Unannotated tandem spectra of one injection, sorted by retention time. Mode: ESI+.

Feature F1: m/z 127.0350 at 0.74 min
81.0267/9, 84.0478/12, 84.9601/100, 86.9629/6, 98.9967/8, 101.0336/10, 102.9697/44, 109.0263/6
114.0274/14

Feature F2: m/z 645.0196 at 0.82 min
145.1300/100, 204.0881/49, 205.0027/47, 229.9885/51, 307.1136/65, 341.8522/53, 343.1945/49, 389.0450/58
393.1150/58, 431.8884/53, 435.0308/49, 441.9183/56, 456.5138/58, 476.5058/53, 483.5478/58, 483.9730/56
491.9720/49, 497.5165/49, 517.4597/72, 527.0745/67, 534.9091/60, 536.9004/74, 542.9315/84, 545.8809/70
555.4326/49, 583.0588/53, 626.6805/49, 642.5499/58

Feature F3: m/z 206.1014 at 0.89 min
105.0333/3, 115.0543/3, 117.0486/3, 118.0674/13, 120.9798/4, 125.9850/4, 130.0694/5, 132.0801/4
142.0640/5, 144.0814/12, 146.0189/3, 146.0592/34, 147.0648/8, 159.0882/13, 160.0910/5, 170.0596/6
188.0706/100, 189.0764/11

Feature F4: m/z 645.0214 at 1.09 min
179.0047/47, 212.8862/59, 283.9874/65, 301.2102/53, 359.8160/55, 368.2756/65, 399.8982/69, 410.4420/71
420.9564/100, 423.8971/71, 430.9978/51, 437.4581/71, 464.0721/63, 472.5175/73, 472.9469/84, 490.1004/75
510.8599/49, 525.3344/63, 558.9247/73, 560.6342/51, 566.5150/100, 572.8954/49, 576.7817/51, 579.4713/49
584.8408/75, 610.0450/55, 611.3811/53, 638.2748/57

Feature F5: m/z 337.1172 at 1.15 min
98.9849/33, 131.0041/65, 137.0096/41, 157.8531/45, 171.0165/41, 199.9939/41, 201.0076/65, 203.0023/33
207.0820/51, 225.0347/33, 241.0118/73, 250.9471/57, 259.0644/49, 260.9715/41, 277.0741/47, 284.0771/53
297.8799/37, 307.9592/63, 320.1176/65, 321.8569/35, 331.2169/100, 334.7657/49

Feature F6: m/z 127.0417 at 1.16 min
84.0436/6, 84.9593/100, 99.0455/6, 102.9693/21, 109.0666/8, 127.0383/58

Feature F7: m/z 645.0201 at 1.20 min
140.0572/59, 171.0022/57, 175.0465/49, 201.1171/68, 238.0039/59, 307.9095/81, 348.0210/87, 401.9792/43
414.4061/92, 434.2044/73, 443.9360/97, 444.2108/92, 452.6852/51, 452.9221/59, 455.3300/49, 476.9000/51
487.4521/54, 501.9630/73, 518.6693/100, 519.8344/65, 536.2535/73, 550.6823/57, 574.1348/51, 583.0676/68
600.8674/62, 617.6342/62, 622.0212/59

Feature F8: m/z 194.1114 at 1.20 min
107.0513/42, 120.0829/40, 131.0034/33, 135.0432/100, 136.0833/44, 147.0316/37, 170.9798/50, 173.0146/50
175.1340/56, 188.0280/69, 188.9711/56

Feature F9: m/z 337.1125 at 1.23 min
105.0486/50, 147.0346/70, 182.0393/57, 183.8960/48, 184.0874/39, 191.0287/50, 203.0217/39, 250.8652/45
258.9935/91, 262.0382/84, 277.1828/70, 282.9490/100, 288.9281/43, 294.9238/75, 306.9012/45, 315.1601/55
328.2140/52, 330.1984/41, 331.2143/95, 335.1612/48, 335.1924/66

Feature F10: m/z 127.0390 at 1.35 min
84.9607/67, 86.9558/10, 97.9930/6, 102.9706/12, 108.0471/8, 120.9788/5, 127.0405/100

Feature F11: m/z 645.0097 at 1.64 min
162.9269/24, 286.9000/33, 288.9266/24, 291.9498/49, 302.1112/57, 313.9688/24, 326.9270/22, 337.1250/37
345.0319/24, 350.9582/42, 373.0188/24, 420.3637/37, 427.8150/35, 451.0520/26, 454.3535/28, 455.0461/33
502.4696/57, 524.5860/23, 530.2529/40, 537.0242/44, 550.1577/34, 564.9512/45, 571.7585/31, 580.4446/29
593.0834/41, 595.3826/24, 600.9783/24, 645.0068/100

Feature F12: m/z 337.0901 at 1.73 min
130.0663/40, 131.0671/50, 139.0484/55, 146.9794/50, 160.8929/71, 160.9211/62, 179.8303/50, 191.9474/60
197.1127/60, 233.9673/67, 236.9923/69, 248.9460/48, 273.8746/81, 278.8891/50, 279.1389/60, 289.1176/50
292.8153/55, 295.1667/48, 312.9254/50, 332.9420/100, 335.1969/48, 335.2219/60

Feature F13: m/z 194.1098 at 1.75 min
100.9954/45, 135.0401/72, 138.0450/62, 156.0256/60, 156.9613/34, 157.0699/64, 159.0278/62, 164.9933/34
170.0479/100, 176.0602/38, 179.0579/49, 187.0411/51

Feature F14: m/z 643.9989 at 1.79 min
127.0391/59, 140.0696/41, 177.0705/100, 188.0144/53, 297.0711/59, 318.2085/65, 343.4242/51, 366.1440/49
368.9301/51, 394.9313/63, 402.9391/51, 444.9211/49, 455.9742/47, 460.8031/47, 476.1979/43, 488.9964/45
513.9465/49, 525.2592/47, 539.4799/47, 557.3762/41, 559.3934/41, 571.1323/75, 572.5229/53, 580.5829/45
583.6920/49, 587.5393/43, 640.6470/43, 641.5114/55

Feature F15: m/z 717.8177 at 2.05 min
84.0477/8, 126.0571/13, 138.0547/61, 144.0683/12, 168.0657/54, 169.0670/11, 186.0767/27, 197.1255/7
202.1224/8, 204.0864/84, 205.0861/18, 226.1217/10, 227.1094/9, 233.1283/11, 261.1257/18, 366.1418/100
367.1455/30, 368.1556/7, 437.2013/8, 516.9141/8, 541.2220/8, 555.7516/11, 589.2606/9, 589.2985/12
609.8884/8, 704.3668/23, 705.1820/8, 705.3633/16

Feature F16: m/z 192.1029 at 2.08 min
127.0391/3, 133.0639/3, 135.0445/5, 136.9324/4, 138.0395/5, 139.9829/3, 149.0780/4, 150.0937/4
150.9344/5, 167.9787/6, 170.9599/3, 176.1072/3, 177.0130/3, 180.0747/3, 189.0663/3, 192.1039/100

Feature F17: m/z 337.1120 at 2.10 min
86.0930/70, 121.9960/76, 136.0764/50, 140.9934/56, 152.0668/48, 171.1137/52, 180.0089/57, 189.0845/56
207.0197/44, 218.9842/67, 223.1243/46, 225.0420/31, 240.9645/61, 256.0896/61, 258.9156/54, 294.2246/50
295.9344/44, 304.8836/48, 304.9570/48, 321.1243/89, 328.8559/37, 331.2157/100, 333.2108/43

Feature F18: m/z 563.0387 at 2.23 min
156.0107/3, 271.0315/13, 293.0143/100, 294.0176/14, 295.0113/11, 311.0267/7

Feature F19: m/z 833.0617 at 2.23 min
293.0149/100, 294.0164/16, 295.0108/10, 311.0273/6, 563.0414/18, 564.0486/4, 565.0363/3

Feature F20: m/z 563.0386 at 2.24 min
156.0094/4, 271.0329/6, 292.9692/5, 293.0144/100, 294.0176/12, 295.0134/12, 311.0244/6

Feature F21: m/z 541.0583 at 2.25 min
92.0499/3, 156.0127/40, 157.0174/11, 248.1255/3, 271.0326/100, 272.0352/12, 273.0272/10, 279.1334/4
300.9004/3, 320.0400/4, 409.4477/3, 441.9938/3, 448.2503/4, 461.7396/3, 524.2319/6

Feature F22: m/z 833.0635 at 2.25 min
271.0341/9, 293.0135/100, 294.0186/17, 295.0109/20, 311.0265/8, 334.9093/7, 366.1486/9, 367.0515/7
408.9503/7, 410.4642/7, 444.4032/10, 477.1204/7, 550.5318/7, 563.9106/7, 564.1577/7, 565.0448/7
583.0294/7, 585.6773/7, 589.4788/7, 592.7377/8, 597.0215/9, 619.2996/7, 621.0080/8, 622.0695/8
645.3247/7, 821.3204/7, 827.2631/7, 829.0538/7

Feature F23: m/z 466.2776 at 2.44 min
86.0982/7, 87.1009/9, 147.0452/10, 152.9782/9, 167.1137/8, 171.1070/10, 181.0853/12, 197.1253/13
199.1052/15, 234.1481/23, 263.9554/9, 268.1708/26, 280.1028/9, 287.0376/10, 287.0765/11, 318.8214/9
321.2000/9, 321.6889/10, 329.6823/13, 366.9936/10, 390.0822/10, 393.9784/8, 415.7477/31, 433.1588/9
438.2839/10, 444.7604/8, 448.2732/15, 466.2820/100

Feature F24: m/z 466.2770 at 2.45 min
84.0815/6, 86.0949/6, 120.0804/6, 127.0859/9, 144.9956/7, 153.1042/6, 183.1464/6, 205.0236/6
211.1358/9, 226.0260/6, 234.1455/7, 285.1986/6, 288.1528/6, 319.8672/6, 352.8715/6, 359.2001/6
373.9763/9, 386.2253/6, 394.2215/7, 415.7517/22, 416.2591/16, 418.1089/5, 423.2396/7, 431.4717/6
454.0891/6, 457.2784/7, 457.7430/6, 466.2765/100

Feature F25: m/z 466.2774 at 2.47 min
130.0823/11, 140.0666/16, 171.1143/20, 187.1568/12, 189.1060/11, 197.0025/9, 199.1037/15, 221.1080/8
228.1284/10, 229.1578/9, 234.1449/14, 266.1902/9, 285.2814/8, 293.0411/15, 312.1927/10, 323.0486/8
324.9417/10, 331.8187/10, 335.1633/8, 339.0010/12, 363.2188/9, 366.9167/11, 403.8619/9, 415.7575/17
417.2543/10, 453.9259/9, 457.2658/13, 466.2766/100

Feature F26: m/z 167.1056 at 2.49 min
84.9590/100, 85.9623/5, 102.9716/10, 109.0651/6, 124.0903/11, 125.0683/6, 125.9867/19, 138.9937/6
143.9961/9, 162.0076/20, 167.1035/66

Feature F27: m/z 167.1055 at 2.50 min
84.9599/100, 85.9579/7, 102.9690/13, 107.0573/5, 120.9809/5, 125.9863/21, 138.9936/7, 143.9474/4
143.9997/15, 144.9840/7, 149.0705/5, 162.0029/8, 163.0125/4, 167.1045/72

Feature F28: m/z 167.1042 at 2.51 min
84.9595/56, 102.9580/5, 120.0555/5, 124.9958/5, 125.9686/5, 125.9874/25, 126.9828/6, 140.0075/6
143.9972/38, 144.9729/3, 145.0017/4, 149.0986/4, 162.0054/20, 164.0595/7, 167.1061/100

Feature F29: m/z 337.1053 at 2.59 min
122.0312/6, 162.9803/6, 173.0966/4, 185.1385/3, 195.8644/4, 198.0043/4, 200.9436/5, 204.0312/5
228.0596/4, 232.0147/4, 234.8726/7, 235.0830/4, 235.1200/4, 239.9921/6, 249.9866/6, 270.8828/4
277.2117/4, 283.2034/4, 297.0187/4, 310.8682/6, 312.1491/7, 337.1082/100

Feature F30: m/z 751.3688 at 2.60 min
126.0567/17, 138.0558/68, 139.0613/6, 144.0672/7, 164.0620/5, 168.0678/27, 181.1019/11, 186.0768/9
199.1093/10, 204.0871/54, 205.0907/6, 217.0901/6, 227.1738/6, 239.0489/6, 294.1818/5, 312.1937/11
366.1399/100, 367.1376/12, 527.2891/7, 528.2635/7, 545.2947/44, 546.2995/10, 589.3224/10, 589.8212/5
590.3206/8, 670.3406/8, 670.8314/8, 751.3721/12

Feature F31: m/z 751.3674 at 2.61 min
126.0544/12, 138.0554/42, 139.0604/4, 144.0665/5, 168.0667/28, 169.0708/6, 171.1175/6, 181.1008/5
186.0779/10, 199.1102/11, 199.1835/3, 204.0864/46, 205.0905/7, 227.1806/4, 294.1835/4, 312.1988/5
347.1928/4, 366.1400/100, 367.1432/17, 426.2343/6, 527.2872/4, 528.2731/5, 545.2927/22, 546.2953/7
589.3123/4, 670.3379/8, 670.8472/8, 751.3588/9

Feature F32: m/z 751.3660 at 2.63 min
126.0538/8, 138.0333/6, 138.0548/65, 144.0655/9, 168.0658/38, 169.0726/5, 171.1146/7, 186.0802/17
187.1436/6, 199.1101/7, 204.0870/47, 205.0907/11, 227.1758/8, 228.1317/5, 294.1838/17, 330.1666/5
347.1918/6, 366.0935/6, 366.1391/100, 367.1435/18, 368.1416/8, 426.2362/8, 545.2928/26, 546.3000/10
589.3176/6, 589.8192/6, 670.8433/6, 751.3706/7

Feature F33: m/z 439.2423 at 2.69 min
99.9858/5, 119.0499/17, 124.0207/6, 146.1659/8, 147.0439/82, 148.0466/17, 203.1193/6, 204.1024/70
205.1077/5, 221.1251/12, 274.1963/8, 275.1781/27, 276.1786/5, 292.2025/100, 293.2034/22, 308.0780/6
326.0569/4, 328.2021/5, 338.0607/4, 367.1555/4, 378.8736/4, 384.0536/5, 395.1049/4, 396.0516/5
420.2227/9, 432.7625/4, 434.4964/5, 439.2424/72

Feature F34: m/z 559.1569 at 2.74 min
113.0953/9, 145.0516/8, 162.0571/100, 186.0958/8, 190.0495/28, 207.0641/9, 208.0652/17, 219.0786/7
241.9404/8, 256.0080/7, 262.0640/7, 288.9008/7, 316.0903/8, 334.0899/15, 352.1036/18, 360.0631/11
370.1410/7, 416.3434/7, 427.4531/9, 447.4991/9, 451.9582/15, 455.0081/9, 497.9611/9, 501.0990/8
528.0840/10, 543.1758/7, 557.2126/7, 559.1563/16

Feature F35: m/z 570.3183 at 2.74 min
147.0512/11, 148.0492/12, 168.0009/11, 204.1065/17, 211.1263/10, 215.0373/9, 248.0637/10, 256.0294/9
276.0264/10, 321.0627/11, 368.3954/10, 374.7724/9, 385.8692/10, 398.4485/11, 407.0985/10, 456.3866/13
460.1497/11, 461.5144/10, 476.1776/13, 490.4826/9, 500.1669/14, 504.9100/14, 507.2897/9, 508.5390/10
556.1871/11, 567.2740/11, 568.2728/11, 570.3137/100

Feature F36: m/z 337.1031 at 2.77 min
118.0370/9, 124.9838/6, 134.0579/7, 140.9916/6, 145.0268/13, 152.9989/9, 158.9728/6, 161.0604/6
177.0558/7, 179.0842/7, 192.0781/6, 193.1343/10, 219.0242/5, 244.2381/5, 244.9633/6, 250.9369/6
253.0402/8, 255.0908/13, 310.9664/6, 312.9111/7, 337.1026/100

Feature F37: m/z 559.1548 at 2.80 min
118.0758/9, 128.0492/9, 138.0549/14, 162.0566/100, 163.0611/20, 189.0950/11, 190.0501/37, 208.0619/39
230.0170/9, 242.1307/10, 250.0626/11, 280.9524/9, 282.0412/9, 283.0067/9, 302.0584/10, 328.3747/9
334.0915/32, 352.1071/33, 363.1467/14, 372.9710/10, 417.6549/10, 466.9218/9, 471.8844/9, 472.6866/9
479.6706/11, 524.8885/13, 555.4511/11, 559.1539/16

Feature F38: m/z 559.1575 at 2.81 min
81.0339/9, 148.0461/8, 150.0696/8, 159.0297/7, 162.0569/100, 190.0474/26, 191.0470/7, 199.1861/7
207.9939/9, 208.0559/21, 214.9404/7, 224.9407/7, 253.0961/12, 311.3112/8, 328.9404/7, 331.8459/7
334.0928/15, 335.0862/8, 340.9048/8, 352.1025/10, 353.9940/7, 354.1148/7, 466.9569/7, 479.7691/6
488.0271/7, 499.8185/8, 501.2505/9, 517.1301/9

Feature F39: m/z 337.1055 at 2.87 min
120.0806/5, 166.1115/5, 168.9586/4, 185.0667/5, 196.9672/5, 203.0152/4, 209.0230/7, 213.9594/4
218.0269/4, 225.1127/4, 233.1649/4, 244.9882/4, 257.1587/3, 261.1623/6, 263.0963/5, 268.9458/8
269.8568/5, 274.9312/3, 285.8994/4, 286.9521/7, 287.0744/4, 294.9058/5, 303.0430/3, 321.9055/6
326.8737/5, 328.8587/4, 335.1186/7, 337.1061/100

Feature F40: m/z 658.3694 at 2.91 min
124.1138/21, 138.0609/19, 176.0112/22, 181.0485/25, 193.1022/32, 208.0751/21, 232.0484/21, 239.8501/21
290.9937/20, 338.9726/26, 345.0576/24, 382.9428/21, 401.0017/25, 424.8599/20, 452.5450/32, 458.9861/21
463.2117/20, 471.5703/28, 472.1173/29, 526.4578/27, 534.4046/25, 550.4321/29, 561.9899/28, 575.1265/21
583.2543/29, 631.3813/21, 637.2339/22, 658.3685/100

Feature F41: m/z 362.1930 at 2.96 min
86.0950/7, 133.0845/7, 137.0089/8, 145.0196/7, 147.0569/7, 151.9405/8, 155.0701/8, 160.0974/6
178.0325/8, 182.0745/11, 188.9212/9, 191.0154/11, 202.0730/7, 218.8752/8, 232.9452/9, 234.1955/6
243.1573/7, 245.0717/7, 246.0291/8, 247.9353/7, 277.0855/8, 299.0034/9, 315.1393/14, 315.9855/12
323.1668/18, 336.9539/8, 340.9377/8, 362.1939/100

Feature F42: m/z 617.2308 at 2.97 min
145.0318/15, 177.0545/41, 228.9149/13, 243.9418/39, 245.9380/76, 246.9206/30, 247.9318/44, 267.9394/27
269.9361/17, 274.9344/21, 285.9575/31, 289.9445/18, 308.9385/18, 311.9473/27, 331.9545/19, 333.9510/14
349.9622/16, 351.9573/15, 393.9670/35, 411.9831/17, 413.9824/40, 414.9651/19, 455.9843/38, 475.9762/14
477.9902/32, 540.0023/100, 558.0198/29, 617.2264/20

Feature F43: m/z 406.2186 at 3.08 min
76.0198/11, 85.0283/10, 89.0603/8, 95.0847/9, 140.0441/9, 145.0293/10, 154.9296/8, 175.1198/8
177.0072/7, 190.0460/9, 222.0702/9, 243.0448/9, 245.0141/10, 293.1413/9, 298.9012/8, 325.9080/7
326.9184/11, 337.2072/15, 340.2462/9, 346.0234/7, 351.2559/7, 356.4290/7, 357.9947/8, 393.0328/8
395.2232/8, 402.8179/7, 403.7071/14, 406.2198/100

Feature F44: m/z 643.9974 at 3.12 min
98.0601/69, 162.0610/64, 172.8534/83, 206.9683/71, 219.0074/93, 268.8971/76, 272.8952/67, 309.1119/64
345.0598/67, 374.8389/62, 399.1156/74, 431.8063/62, 432.3987/79, 438.0608/69, 448.4253/71, 538.3381/88
541.8450/79, 542.3392/64, 550.7634/69, 563.1274/62, 564.1406/98, 575.6147/62, 578.1791/74, 582.5492/81
602.0407/100, 638.6642/98, 640.8789/69, 641.0056/69

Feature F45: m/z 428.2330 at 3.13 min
129.1411/7, 136.9583/8, 158.1105/8, 168.9838/11, 177.1158/9, 178.0172/6, 185.0966/7, 188.1055/10
204.9529/6, 267.0536/8, 282.9159/6, 290.8680/6, 290.9829/8, 294.0441/8, 316.0913/6, 321.9962/9
331.0506/9, 335.9366/7, 344.9644/6, 354.1685/8, 357.0579/10, 380.2581/6, 380.9799/7, 397.8439/7
403.0130/6, 407.0677/13, 425.7259/17, 428.2318/100

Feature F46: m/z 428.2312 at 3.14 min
144.9983/6, 177.0585/10, 178.0580/8, 212.1352/13, 222.9189/6, 224.0160/6, 237.1599/5, 241.0963/7
255.8974/8, 265.9495/8, 271.0413/10, 279.9979/11, 305.1455/6, 332.9117/9, 334.9937/8, 354.8724/5
356.2200/7, 371.6732/8, 373.1789/12, 380.0044/6, 384.1495/7, 393.0358/12, 405.0255/6, 421.1979/6
425.6554/7, 426.1574/6, 426.2281/7, 428.2296/100

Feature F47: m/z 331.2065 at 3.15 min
97.0647/6, 127.0117/5, 149.0602/7, 190.9666/9, 195.0322/5, 200.0951/7, 201.1386/6, 207.0215/4
209.1169/4, 213.0444/4, 225.9331/6, 234.9335/4, 239.2387/4, 240.1314/4, 248.2252/4, 268.9191/6
273.0709/6, 283.0909/4, 286.9625/8, 287.6950/7, 288.1148/6, 301.1226/8, 303.0528/4, 317.0013/4
322.8912/4, 325.0346/5, 329.1904/13, 331.2092/100

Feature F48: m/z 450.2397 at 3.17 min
129.1101/8, 133.0869/15, 136.0713/7, 147.0816/10, 156.9900/9, 162.0539/6, 169.0249/10, 194.1228/7
203.0608/6, 206.0352/12, 335.9825/7, 338.9883/12, 350.0097/7, 360.2124/7, 381.1958/7, 388.7802/9
392.6589/10, 396.2318/8, 400.1386/7, 400.9923/7, 401.9150/7, 404.7156/9, 416.1078/10, 419.9706/7
434.2621/9, 447.2413/24, 447.7328/13, 450.2432/100

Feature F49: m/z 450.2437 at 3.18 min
88.0494/3, 89.0596/7, 126.0935/3, 135.0997/3, 147.9923/3, 166.0935/6, 177.1163/3, 189.0374/4
210.1088/3, 213.0823/3, 290.9911/3, 291.1449/3, 310.9078/4, 371.3466/3, 374.0522/4, 384.0923/4
399.2127/3, 404.0955/3, 406.6940/4, 413.9668/3, 426.4421/3, 430.2994/4, 439.2516/9, 443.2037/4
447.2315/8, 447.7365/14, 448.2422/7, 450.2455/100

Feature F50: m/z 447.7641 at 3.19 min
81.0096/64, 89.0609/50, 129.0574/79, 138.0571/57, 178.9998/62, 188.0901/79, 210.1151/76, 227.1260/64
233.0790/74, 240.1165/67, 246.9189/76, 254.1406/69, 270.9010/55, 306.9330/55, 324.9710/52, 349.3959/74
359.3075/76, 384.2287/52, 392.8791/60, 399.9808/71, 415.1768/100, 417.0344/52, 417.2382/52, 425.2271/69
427.2121/79, 436.1542/55, 439.2446/55, 440.2698/60

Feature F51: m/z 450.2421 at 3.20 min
89.0568/9, 133.0918/6, 166.0950/7, 168.0235/6, 168.8145/8, 230.1564/6, 231.1300/6, 232.1337/8
240.0009/6, 254.1397/12, 257.0942/6, 258.0471/6, 277.1402/10, 289.0222/7, 303.1311/9, 350.0034/6
357.2502/12, 360.1425/6, 364.9957/7, 365.8958/6, 383.8359/10, 395.2953/6, 403.4712/6, 435.2289/8
447.2335/7, 448.2423/9, 448.7154/7, 450.2454/100

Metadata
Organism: Homo sapiens
MS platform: impact
Preparation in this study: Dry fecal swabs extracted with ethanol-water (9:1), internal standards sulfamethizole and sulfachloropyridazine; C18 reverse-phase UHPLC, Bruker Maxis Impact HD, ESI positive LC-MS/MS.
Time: day 0
Material: feces
Method: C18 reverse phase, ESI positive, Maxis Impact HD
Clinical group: healthy
Extract: ethanol-water (9:1)
Study: Malawi Legume Study
